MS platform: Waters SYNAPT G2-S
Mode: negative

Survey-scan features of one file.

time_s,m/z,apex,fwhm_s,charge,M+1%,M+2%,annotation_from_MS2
209,276.090,3.1e3,15,-,-,-,
209,297.043,2.7e3,12,-,-,-,
214,361.149,8.0e4,17,1,14,-,
214,449.200,2.2e4,17,1,22,-,
214,383.131,2.2e4,17,1,21,-,
214,453.175,8.6e3,17,-,-,-,
214,471.183,5.9e3,17,-,-,-,
214,253.107,2.7e3,17,-,-,-,
218,245.048,1.6e5,24,-,-,-,C10H13O5S-
218,385.185,7.7e3,21,-,-,-,
218,273.043,6.6e3,17,-,-,-,
218,385.148,6.4e3,17,1,19,-,
218,425.180,6.3e3,17,1,23,-,
218,399.164,5.6e3,17,1,20,-,
222,197.082,1.5e5,17,-,-,-,C10H13O4-
222,219.063,7.7e4,17,1,10,-,
222,153.092,4.5e4,17,-,-,-,
222,249.099,1.1e4,13,-,-,-,
222,185.082,7.5e3,17,-,-,-,
222,135.045,7.0e3,25,-,-,-,
222,207.063,5.3e3,20,-,-,-,
222,141.092,5.2e3,20,-,-,-,
222,179.071,3.5e3,17,-,-,-,
222,287.051,3.4e3,20,-,-,-,
226,257.150,1.3e4,24,-,-,-,
226,387.201,8.2e3,17,-,-,-,
226,313.092,7.8e3,53,-,-,-,
226,335.073,3.9e3,28,-,-,-,
226,487.194,3.3e3,32,-,-,-,
231,243.123,1.0e4,15,1,13,-,
231,343.138,9.3e3,15,1,19,-,
231,265.105,3.1e3,57,-,-,-,
231,381.117,3.1e3,15,-,-,-,
234,383.170,1.7e4,20,1,20,-,
234,325.092,1.3e4,12,-,-,-,
234,193.035,8.6e3,17,1,7,-,
234,447.222,5.5e3,28,-,-,-,
234,451.156,5.2e3,28,-,-,-,
234,231.123,3.8e3,17,-,-,-,
238,459.149,3.7e4,24,1,23,7,
